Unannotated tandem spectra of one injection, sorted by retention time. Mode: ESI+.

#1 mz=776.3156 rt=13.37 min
mz | Relative intensity
----- | -----
355.072 | 100
359.028 | 59
299.066 | 59
356.074 | 52
429.100 | 33
371.111 | 27
357.078 | 25
223.064 | 23
285.016 | 20
286.018 | 19
225.049 | 19
372.104 | 18
360.031 | 15
361.035 | 14
341.019 | 13
300.083 | 13
430.111 | 13
374.086 | 12
301.059 | 11
283.043 | 10
373.076 | 8
167.044 | 8
303.014 | 8
342.030 | 8
224.076 | 7
431.093 | 7
239.102 | 7
268.006 | 7

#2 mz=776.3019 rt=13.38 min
mz | Relative intensity
----- | -----
355.071 | 100
359.033 | 60
299.064 | 58
356.076 | 44
223.067 | 29
371.106 | 29
285.009 | 24
357.073 | 24
429.081 | 21
300.066 | 19
225.049 | 19
372.111 | 17
167.043 | 17
224.065 | 14
297.089 | 14
360.038 | 13
431.091 | 12
226.043 | 11
430.091 | 11
341.005 | 11
303.027 | 11
373.090 | 10
239.093 | 10
361.037 | 10
267.020 | 10
167.066 | 10
301.060 | 10
361.063 | 9

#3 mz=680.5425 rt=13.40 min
mz | Relative intensity
----- | -----
551.330 | 100
495.265 | 86
607.381 | 59
663.454 | 42
496.268 | 33
552.355 | 31
608.398 | 28
439.203 | 23
664.441 | 21
551.452 | 12
307.113 | 10
495.349 | 9
677.418 | 9
609.405 | 9
552.276 | 8
591.216 | 8
127.101 | 8
664.395 | 8
233.090 | 8
665.451 | 8
678.456 | 7
252.062 | 7
161.047 | 6
367.239 | 6
525.165 | 6
343.079 | 6
384.022 | 6
553.328 | 6

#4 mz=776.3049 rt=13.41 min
mz | Relative intensity
----- | -----
355.073 | 100
299.064 | 64
359.036 | 55
356.076 | 34
223.067 | 34
285.012 | 28
371.105 | 24
429.092 | 23
360.029 | 18
167.056 | 17
225.048 | 17
357.071 | 15
281.059 | 12
300.064 | 12
373.088 | 11
341.020 | 11
361.024 | 10
286.014 | 9
430.078 | 9
297.079 | 8
239.106 | 7
445.100 | 7
149.047 | 7
445.152 | 7
431.094 | 6
372.103 | 6
303.028 | 6
372.079 | 6

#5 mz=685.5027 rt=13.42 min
mz | Relative intensity
----- | -----
682.292 | 100
497.267 | 87
496.255 | 85
536.339 | 71
223.066 | 71
149.140 | 64
297.104 | 64
369.031 | 63
109.100 | 61
665.430 | 61
209.101 | 59
405.193 | 58
143.035 | 58
226.954 | 58
140.042 | 57
326.986 | 57
311.118 | 55
440.229 | 55
552.340 | 54
332.063 | 53
609.391 | 53
629.460 | 51
665.525 | 51
323.191 | 51
458.274 | 50
157.117 | 49
221.126 | 49
383.165 | 49

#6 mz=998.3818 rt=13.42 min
mz | Relative intensity
----- | -----
355.076 | 100
371.112 | 50
299.068 | 37
429.094 | 35
356.073 | 34
359.031 | 34
373.093 | 21
430.093 | 21
357.073 | 20
445.122 | 17
223.064 | 16
372.106 | 16
285.012 | 14
431.087 | 13
300.064 | 13
297.090 | 12
239.095 | 10
360.043 | 10
446.126 | 9
503.122 | 9
361.026 | 8
374.086 | 8
341.017 | 7
167.058 | 6
281.058 | 6
415.030 | 6
224.062 | 6
225.053 | 5

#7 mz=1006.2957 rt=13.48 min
mz | Relative intensity
----- | -----
1004.270 | 100
1003.244 | 85
1004.326 | 84
357.070 | 58
1003.339 | 57
356.069 | 50
359.032 | 44
373.108 | 42
1003.127 | 35
361.030 | 35
355.088 | 33
299.062 | 33
358.057 | 31
299.081 | 31
356.108 | 29
374.107 | 29
1004.422 | 27
300.072 | 27
301.064 | 25
371.083 | 22
431.088 | 20
223.087 | 19
372.095 | 19
375.127 | 19
431.119 | 18
355.014 | 18
225.067 | 18
373.065 | 17

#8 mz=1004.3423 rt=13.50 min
mz | Relative intensity
----- | -----
355.074 | 100
357.074 | 92
356.077 | 83
359.032 | 62
371.108 | 56
299.070 | 56
373.103 | 50
431.096 | 45
361.031 | 40
360.034 | 39
358.076 | 38
372.110 | 35
301.067 | 32
300.071 | 31
429.098 | 28
223.066 | 27
430.094 | 26
285.010 | 23
432.094 | 21
225.054 | 19
375.091 | 17
447.120 | 16
374.102 | 15
359.072 | 15
446.130 | 14
224.068 | 13
341.023 | 13
448.125 | 12

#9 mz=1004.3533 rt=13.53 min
mz | Relative intensity
----- | -----
355.073 | 100
357.074 | 76
356.074 | 69
359.037 | 55
299.062 | 51
371.107 | 42
373.096 | 41
429.093 | 41
372.102 | 39
431.087 | 34
430.090 | 34
360.032 | 29
300.072 | 26
301.065 | 25
223.067 | 24
361.021 | 21
358.074 | 20
447.116 | 19
285.020 | 17
374.096 | 17
446.123 | 15
225.058 | 14
375.076 | 13
167.059 | 13
432.084 | 13
445.128 | 12
374.132 | 12
286.023 | 10

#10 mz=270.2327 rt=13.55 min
mz | Relative intensity
----- | -----
225.160 | 100
168.103 | 38
226.164 | 31
98.063 | 19
167.119 | 17
140.103 | 16
207.157 | 15
140.116 | 14
224.129 | 14
126.097 | 11
169.082 | 10
179.125 | 9
230.140 | 9
167.070 | 6
227.155 | 5
156.065 | 5
150.090 | 5
180.134 | 4
164.952 | 4
169.102 | 4
141.092 | 4
127.079 | 4
231.148 | 4
123.104 | 4
97.047 | 3
268.332 | 3
195.904 | 3
224.189 | 3

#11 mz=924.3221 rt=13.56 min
mz | Relative intensity
----- | -----
355.078 | 100
299.071 | 68
239.098 | 51
371.115 | 32
356.075 | 30
225.038 | 27
372.113 | 24
359.037 | 23
415.057 | 20
360.033 | 19
221.082 | 19
301.067 | 18
429.094 | 18
285.017 | 16
167.063 | 15
419.005 | 15
359.078 | 15
430.096 | 14
297.086 | 14
303.023 | 13
341.038 | 13
224.067 | 13
431.090 | 12
537.000 | 12
490.055 | 10
549.037 | 10
921.700 | 10
357.074 | 10

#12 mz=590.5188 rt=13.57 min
mz | Relative intensity
----- | -----
587.549 | 100
588.526 | 63
327.338 | 57
310.324 | 45
588.378 | 40
472.056 | 38
334.261 | 37
381.294 | 37
433.261 | 36
289.123 | 35
235.091 | 35
377.945 | 35
299.068 | 33
555.465 | 32
265.118 | 31
351.177 | 31
385.208 | 30
513.088 | 29
589.015 | 29
298.218 | 29
123.041 | 28
195.114 | 27
523.287 | 27
283.118 | 27
177.057 | 26
329.109 | 26
533.459 | 26
149.041 | 25

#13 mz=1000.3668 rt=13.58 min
mz | Relative intensity
----- | -----
355.074 | 100
299.066 | 44
371.104 | 43
356.074 | 37
359.031 | 37
429.093 | 30
373.091 | 22
357.073 | 20
223.068 | 19
285.012 | 15
372.103 | 15
445.122 | 15
430.095 | 14
360.031 | 13
225.048 | 11
300.066 | 11
361.028 | 11
341.022 | 10
239.099 | 10
281.053 | 9
297.086 | 9
431.093 | 8
167.060 | 8
301.063 | 7
446.132 | 6
447.121 | 6
503.120 | 5
415.036 | 5

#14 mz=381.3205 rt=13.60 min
mz | Relative intensity
----- | -----
336.226 | 100
291.166 | 57
234.115 | 50
126.097 | 48
112.078 | 46
279.179 | 35
206.126 | 35
178.130 | 33
337.221 | 30
293.174 | 26
250.156 | 23
337.261 | 22
175.029 | 21
237.149 | 20
187.164 | 18
273.163 | 16
265.151 | 16
225.161 | 16
280.197 | 16
138.098 | 16
127.106 | 16
152.075 | 15
235.112 | 15
292.166 | 15
119.081 | 15
193.098 | 14
105.035 | 14
123.044 | 14

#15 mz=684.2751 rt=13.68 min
mz | Relative intensity
----- | -----
359.050 | 100
355.098 | 97
239.107 | 74
225.053 | 66
429.114 | 62
167.069 | 59
341.033 | 44
299.088 | 36
356.091 | 36
342.040 | 36
361.058 | 35
360.069 | 35
360.041 | 34
430.112 | 34
285.014 | 31
299.048 | 28
357.093 | 28
431.130 | 23
358.950 | 22
419.018 | 19
281.085 | 18
227.027 | 17
373.109 | 17
147.067 | 16
475.058 | 16
401.007 | 16
223.089 | 16
149.051 | 15

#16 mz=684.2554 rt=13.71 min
mz | Relative intensity
----- | -----
359.038 | 100
239.101 | 58
355.079 | 56
429.104 | 48
225.050 | 42
167.059 | 37
299.071 | 33
360.038 | 32
341.030 | 23
361.036 | 20
285.016 | 19
240.104 | 18
430.104 | 17
221.088 | 16
356.086 | 15
149.049 | 14
431.101 | 13
223.072 | 10
419.006 | 9
357.082 | 9
343.020 | 8
300.067 | 7
267.004 | 7
226.051 | 7
400.996 | 6
303.026 | 6
227.036 | 6
342.027 | 6

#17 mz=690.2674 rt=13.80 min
mz | Relative intensity
----- | -----
361.031 | 100
360.034 | 63
362.032 | 62
239.099 | 61
432.094 | 52
167.057 | 49
225.044 | 47
241.093 | 47
359.033 | 46
357.074 | 45
431.092 | 43
227.047 | 41
356.074 | 38
358.071 | 38
430.085 | 34
359.074 | 33
300.064 | 31
343.025 | 30
240.099 | 29
299.066 | 26
226.046 | 26
242.096 | 26
363.034 | 26
301.063 | 26
149.046 | 24
286.016 | 23
355.072 | 23
287.009 | 23

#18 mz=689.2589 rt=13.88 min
mz | Relative intensity
----- | -----
361.031 | 100
359.038 | 68
167.062 | 60
360.036 | 57
431.100 | 49
239.099 | 47
357.073 | 44
225.049 | 41
227.048 | 36
362.041 | 34
241.098 | 34
343.013 | 29
356.094 | 28
430.104 | 28
355.081 | 26
299.073 | 26
432.102 | 26
240.103 | 25
226.047 | 25
356.072 | 25
301.062 | 24
429.103 | 24
169.057 | 21
358.076 | 20
344.016 | 19
168.055 | 18
342.026 | 17
285.002 | 16

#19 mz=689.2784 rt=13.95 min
mz | Relative intensity
----- | -----
431.098 | 100
361.035 | 90
359.035 | 58
239.097 | 54
360.027 | 44
429.097 | 40
357.076 | 40
356.078 | 33
430.102 | 29
225.051 | 29
362.036 | 29
169.053 | 27
355.074 | 27
432.099 | 26
227.044 | 24
240.096 | 23
167.067 | 19
300.074 | 18
299.062 | 17
343.015 | 17
221.080 | 17
241.092 | 17
358.077 | 17
285.014 | 16
167.045 | 15
686.211 | 15
301.064 | 14
223.096 | 12

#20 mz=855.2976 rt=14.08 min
mz | Relative intensity
----- | -----
855.292 | 100
226.977 | 19
218.929 | 17
357.100 | 17
371.147 | 13
372.130 | 12
281.090 | 11
359.044 | 11
356.102 | 11
227.067 | 10
355.118 | 10
357.072 | 10
299.085 | 10
311.008 | 10
286.025 | 9
374.094 | 9
355.079 | 9
359.081 | 9
853.756 | 9
360.106 | 8
223.066 | 8
419.151 | 8
167.061 | 8
427.202 | 8
324.975 | 8
336.018 | 8
381.078 | 8
217.155 | 8

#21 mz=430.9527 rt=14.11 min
mz | Relative intensity
----- | -----
158.975 | 100
226.974 | 90
429.285 | 8
429.343 | 7
115.045 | 7
227.023 | 6
161.094 | 6
277.045 | 6
347.026 | 6
365.085 | 6
259.083 | 5
221.094 | 5
171.827 | 5
122.106 | 5
192.098 | 5
404.276 | 5
227.948 | 5
301.241 | 5
296.096 | 5
385.105 | 5
171.029 | 4
371.108 | 4
246.893 | 4
236.951 | 4
302.976 | 4
182.975 | 4
367.112 | 4
193.096 | 4

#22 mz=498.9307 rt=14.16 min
mz | Relative intensity
----- | -----
158.982 | 100
226.974 | 91
158.945 | 11
226.932 | 5
172.980 | 4
496.321 | 4
229.023 | 4
160.990 | 3
337.182 | 3
156.996 | 3
244.986 | 3
315.234 | 3
497.425 | 3
158.840 | 3
454.206 | 3
177.075 | 3
176.140 | 3
205.068 | 3
435.228 | 3
497.264 | 3

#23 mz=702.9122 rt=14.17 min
mz | Relative intensity
----- | -----
226.976 | 100
158.981 | 24
363.009 | 12
294.965 | 10
362.943 | 8
226.898 | 6
227.974 | 4
430.939 | 3
430.992 | 2
158.936 | 2
160.979 | 2
565.176 | 2

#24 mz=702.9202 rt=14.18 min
mz | Relative intensity
----- | -----
226.970 | 100
158.977 | 21
362.958 | 19
430.943 | 6
294.962 | 3
227.974 | 2

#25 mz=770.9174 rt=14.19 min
mz | Relative intensity
----- | -----
226.972 | 100
362.958 | 24
430.955 | 20
158.979 | 11
227.974 | 5
294.967 | 4
498.944 | 3

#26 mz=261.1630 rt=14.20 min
mz | Relative intensity
----- | -----
259.191 | 100
124.109 | 69
160.090 | 59
161.110 | 58
123.136 | 55
133.104 | 51
189.134 | 50
165.098 | 47
145.101 | 46
186.067 | 46
189.089 | 46
176.122 | 45
149.069 | 43

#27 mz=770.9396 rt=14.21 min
mz | Relative intensity
----- | -----
226.973 | 100
362.960 | 54
430.954 | 40
498.945 | 13
294.964 | 12
566.946 | 7
158.980 | 6
363.965 | 4
634.936 | 4
702.937 | 3
431.969 | 2

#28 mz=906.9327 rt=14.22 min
mz | Relative intensity
----- | -----
226.972 | 100
362.960 | 49
430.954 | 47
498.944 | 15
158.979 | 12
294.968 | 11
362.915 | 9
566.938 | 8
634.929 | 3
702.919 | 3
431.957 | 3
499.950 | 3
431.917 | 2
363.955 | 2

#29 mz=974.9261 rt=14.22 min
mz | Relative intensity
----- | -----
226.966 | 100
362.955 | 55
430.953 | 40
566.936 | 17
158.972 | 16
498.934 | 12
294.961 | 11
634.898 | 11
634.939 | 8
702.905 | 6
294.926 | 6
498.875 | 5
363.953 | 4
702.966 | 4
770.971 | 3
702.862 | 3
770.898 | 3
431.938 | 3
431.982 | 3
174.957 | 3
906.872 | 3
364.955 | 3
567.975 | 3
973.404 | 2
431.166 | 2
432.956 | 2
838.828 | 2
362.885 | 2

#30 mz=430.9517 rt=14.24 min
mz | Relative intensity
----- | -----
158.975 | 100
226.959 | 33
186.134 | 15
160.980 | 12
316.261 | 11
126.113 | 11
387.210 | 9
428.352 | 9
249.179 | 9
383.324 | 9
311.309 | 9
428.316 | 8
227.968 | 8
311.179 | 8
370.170 | 8
229.145 | 8
215.146 | 8
247.040 | 8
220.029 | 7
221.180 | 7
139.066 | 7
226.756 | 7
239.136 | 7
301.226 | 7
325.222 | 7
429.375 | 7
176.025 | 7
253.110 | 7

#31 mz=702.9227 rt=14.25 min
mz | Relative intensity
----- | -----
226.968 | 100
563.505 | 37
158.979 | 35
563.560 | 34
362.945 | 18
564.539 | 15
430.989 | 8
362.911 | 8
227.979 | 7
430.930 | 7
563.648 | 7
498.280 | 6
294.301 | 6
294.950 | 6
364.211 | 5
120.976 | 5
161.012 | 5
151.166 | 4
564.632 | 4
295.983 | 4
239.267 | 4
291.999 | 4
352.888 | 4
497.111 | 4
160.046 | 4
246.059 | 3
150.135 | 3
261.154 | 3

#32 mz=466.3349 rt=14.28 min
mz | Relative intensity
----- | -----
325.295 | 100
326.296 | 24
294.297 | 23
135.126 | 5
295.298 | 4
327.300 | 4
294.256 | 3
109.102 | 3
155.017 | 3
201.158 | 3
97.104 | 3
103.127 | 3
173.069 | 3
103.899 | 3
307.138 | 3
151.161 | 2
338.697 | 2
100.114 | 2
137.143 | 2
264.186 | 2
277.160 | 2
391.057 | 2
163.158 | 2
125.022 | 2
406.226 | 2
149.143 | 2
251.245 | 2
155.052 | 2

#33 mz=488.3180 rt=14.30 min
mz | Relative intensity
----- | -----
445.266 | 100
325.295 | 60
446.261 | 33
427.244 | 23
195.014 | 18
103.132 | 12
326.302 | 10
447.289 | 8
365.280 | 7
120.978 | 6
267.123 | 6
347.275 | 6
171.085 | 5
235.133 | 5
217.070 | 5
213.019 | 5
197.156 | 5
281.204 | 5
440.030 | 4
149.148 | 4
324.086 | 4
287.009 | 4
350.035 | 4
453.293 | 4
98.979 | 4
130.058 | 4
445.444 | 4
411.847 | 4

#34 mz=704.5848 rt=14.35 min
mz | Relative intensity
----- | -----
563.540 | 100
564.541 | 42
294.294 | 16
565.553 | 12
325.290 | 6
471.073 | 5
234.247 | 5
667.927 | 5
119.121 | 4
147.015 | 4
239.250 | 4
282.303 | 4
135.132 | 4
239.033 | 4
688.354 | 4
138.146 | 4
155.189 | 4
576.819 | 4
239.225 | 4
326.298 | 4
130.092 | 4
148.927 | 4
233.242 | 4
103.125 | 4
222.249 | 4
488.241 | 4
588.881 | 4
539.970 | 4

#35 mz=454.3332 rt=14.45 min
mz | Relative intensity
----- | -----
313.286 | 100
314.292 | 29
282.293 | 24
283.296 | 11
239.247 | 7
155.019 | 6
98.989 | 6
314.242 | 3
100.999 | 3
95.098 | 3
137.149 | 3
274.788 | 3
394.900 | 2
127.153 | 2
194.076 | 2
142.035 | 2
215.108 | 2
315.291 | 2
432.951 | 2
337.860 | 2
153.168 | 2
257.243 | 2
193.111 | 2
212.078 | 2
159.065 | 2
313.368 | 2
372.140 | 2

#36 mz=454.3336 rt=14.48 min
mz | Relative intensity
----- | -----
313.286 | 100
314.292 | 29
282.289 | 20
155.019 | 6
283.302 | 5
109.104 | 5
315.297 | 4
173.023 | 4
239.252 | 3
194.082 | 2
216.069 | 2

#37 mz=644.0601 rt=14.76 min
mz | Relative intensity
----- | -----
576.972 | 100
582.022 | 95
582.198 | 93
479.673 | 91
191.100 | 90
502.739 | 90
496.890 | 88
570.293 | 86
499.066 | 85
189.095 | 84
530.136 | 83
403.190 | 82
509.026 | 81
461.990 | 80
564.409 | 80
463.306 | 78
390.429 | 78
481.109 | 78
535.266 | 78
247.143 | 77
591.751 | 77
414.019 | 76
499.794 | 76
641.182 | 76
378.005 | 75
563.127 | 75
634.693 | 73
359.191 | 70

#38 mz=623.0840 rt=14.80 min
mz | Relative intensity
----- | -----
540.019 | 100
477.993 | 45
558.032 | 42
393.974 | 26
455.999 | 25
476.002 | 25
541.020 | 15
413.973 | 15
415.975 | 15
351.974 | 14
331.963 | 13
289.967 | 11
353.962 | 9
269.945 | 8
333.961 | 7
457.999 | 7
559.033 | 7
290.951 | 6
416.960 | 6
478.995 | 6
329.954 | 5
395.968 | 5
457.964 | 5
311.971 | 5
274.945 | 5
291.947 | 5
373.967 | 5
287.949 | 5

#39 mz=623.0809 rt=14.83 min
mz | Relative intensity
----- | -----
540.014 | 100
558.032 | 36
478.001 | 33
476.016 | 20
393.982 | 19
455.983 | 16
540.995 | 13
415.984 | 12
414.014 | 10
351.965 | 10
331.947 | 10
331.975 | 9
413.980 | 9
457.980 | 9
478.991 | 8
559.043 | 6
269.937 | 6
289.944 | 5
125.990 | 5
289.977 | 5
292.927 | 5
245.928 | 5
540.148 | 5
416.961 | 5
290.941 | 5
349.967 | 5
602.037 | 5
353.959 | 5

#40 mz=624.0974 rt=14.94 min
mz | Relative intensity
----- | -----
622.047 | 100
621.902 | 14
540.011 | 11
558.021 | 4
477.999 | 4
393.971 | 2
455.999 | 2
475.997 | 2
540.159 | 2

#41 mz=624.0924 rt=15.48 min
mz | Relative intensity
----- | -----
622.090 | 100
540.067 | 7
540.029 | 6
624.088 | 3
539.936 | 3
558.090 | 2
478.023 | 2

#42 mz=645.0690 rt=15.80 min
mz | Relative intensity
----- | -----
358.031 | 100
440.067 | 100
486.665 | 100
593.534 | 92
438.231 | 91
599.060 | 91
421.991 | 91
481.962 | 91
576.816 | 90
629.343 | 87
559.859 | 87
124.058 | 83
553.302 | 82
607.093 | 80
102.053 | 79
485.139 | 78
616.888 | 77
148.030 | 76
286.107 | 76
201.125 | 75
392.020 | 75
498.402 | 74
350.114 | 72
356.077 | 72
461.732 | 70
523.924 | 70
532.674 | 70
381.155 | 69

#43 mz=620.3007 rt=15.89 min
mz | Relative intensity
----- | -----
540.020 | 100
558.020 | 36
477.990 | 36
393.986 | 24
476.012 | 20
455.992 | 17
415.989 | 13
413.979 | 12
331.953 | 11
541.016 | 9
351.964 | 9
289.951 | 8
352.938 | 6
478.986 | 6
395.984 | 6
291.952 | 5
245.948 | 5
269.946 | 5
353.966 | 5
478.958 | 5
458.000 | 4
290.958 | 4
126.000 | 4
373.975 | 4
329.959 | 4
287.965 | 4
204.976 | 4
413.934 | 4

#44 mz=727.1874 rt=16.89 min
mz | Relative intensity
----- | -----
152.057 | 100
364.072 | 24
153.058 | 22
604.946 | 5
364.019 | 5
540.012 | 5
398.959 | 4
623.029 | 4
152.121 | 4
98.988 | 4
622.025 | 4
365.078 | 4
413.979 | 4
595.273 | 4
624.041 | 4
670.992 | 4
524.260 | 4
581.901 | 3
632.901 | 3
520.040 | 3
373.969 | 3
227.067 | 3
585.522 | 3
672.971 | 3

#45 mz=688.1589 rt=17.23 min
mz | Relative intensity
----- | -----
152.061 | 100
364.070 | 36
458.975 | 10
346.968 | 10
356.065 | 9
153.035 | 9
573.970 | 9
167.053 | 8
189.104 | 8
473.886 | 8
499.354 | 8
574.041 | 8
359.025 | 8
460.913 | 7
636.705 | 7
288.965 | 7
357.055 | 7
379.842 | 6
524.767 | 6
418.943 | 6
519.975 | 6
313.115 | 6
365.075 | 6
623.959 | 6
435.980 | 6
477.997 | 6
595.783 | 6
213.015 | 6

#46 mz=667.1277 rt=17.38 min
mz | Relative intensity
----- | -----
622.030 | 100
623.040 | 21
540.022 | 13
347.004 | 12
345.921 | 7
174.044 | 7
249.061 | 7
289.936 | 6
478.983 | 6
155.124 | 6
152.062 | 6
541.016 | 6
102.055 | 6
456.259 | 6
112.055 | 6
490.876 | 6
429.079 | 6
457.870 | 5
399.040 | 5
622.158 | 5
541.082 | 5
378.966 | 5
347.053 | 5
346.061 | 5
475.935 | 5
167.064 | 5
152.048 | 5
640.514 | 5

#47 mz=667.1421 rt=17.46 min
mz | Relative intensity
----- | -----
622.030 | 100
623.047 | 20
347.031 | 14
540.033 | 10
152.055 | 9
539.986 | 9
97.056 | 9
613.946 | 7
476.011 | 7
359.025 | 6
541.008 | 6
240.098 | 6
479.011 | 6
400.858 | 6
192.986 | 6
385.081 | 5
515.873 | 5
558.030 | 5
325.038 | 5
239.090 | 5
125.036 | 5
214.029 | 5
270.001 | 5

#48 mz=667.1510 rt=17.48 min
mz | Relative intensity
----- | -----
622.038 | 100
325.040 | 19
623.049 | 18
624.003 | 11
97.030 | 11
540.038 | 10
213.037 | 8
475.989 | 7
445.956 | 7
624.048 | 7
347.025 | 6
534.876 | 5
463.844 | 5
360.035 | 5
433.856 | 5
639.954 | 5
396.883 | 5
581.040 | 5
321.916 | 5
386.837 | 5
625.051 | 5
353.962 | 4
443.025 | 4
500.045 | 4

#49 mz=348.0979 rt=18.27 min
mz | Relative intensity
----- | -----
152.058 | 100
136.065 | 22
135.031 | 14
153.038 | 8
153.078 | 7
153.055 | 6
258.988 | 4
180.099 | 4
140.082 | 4
115.046 | 3
293.120 | 3
113.024 | 3
168.085 | 3
292.090 | 3
207.139 | 3
298.916 | 3
235.097 | 3
140.065 | 3
246.144 | 3
131.074 | 3
283.914 | 3
158.083 | 3
137.072 | 3
269.078 | 3
156.122 | 3
165.066 | 3
184.061 | 3
181.078 | 2

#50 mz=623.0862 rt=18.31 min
mz | Relative intensity
----- | -----
540.014 | 100
477.999 | 41
558.031 | 35
393.975 | 25
455.999 | 23
475.990 | 22
413.980 | 17
415.987 | 15
331.959 | 14
541.011 | 13
351.962 | 8
478.992 | 8
289.955 | 8
457.981 | 6
540.133 | 6
291.950 | 5
373.977 | 5
559.014 | 5
287.953 | 4
290.928 | 4
269.929 | 4
309.944 | 4
245.943 | 4
333.957 | 4
274.941 | 4
395.983 | 4
292.929 | 4
309.972 | 4

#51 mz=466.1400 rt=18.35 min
mz | Relative intensity
----- | -----
254.091 | 100
208.086 | 40
178.072 | 34
190.073 | 28
252.078 | 28
236.079 | 26
255.094 | 23
209.090 | 13
108.085 | 9
242.194 | 9
197.093 | 8
306.135 | 8
204.003 | 8
291.153 | 8
415.302 | 8
288.981 | 8
116.073 | 8
118.062 | 8
153.052 | 8
244.119 | 7
152.054 | 7
168.080 | 7
259.030 | 7
228.168 | 7
210.136 | 7
239.885 | 7
201.133 | 7
226.185 | 7

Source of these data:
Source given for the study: Colostethus panamansis
Instrument: maXis
This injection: medium: R2A broth; extract: ethyl acetate; setting: ventral skin
Project: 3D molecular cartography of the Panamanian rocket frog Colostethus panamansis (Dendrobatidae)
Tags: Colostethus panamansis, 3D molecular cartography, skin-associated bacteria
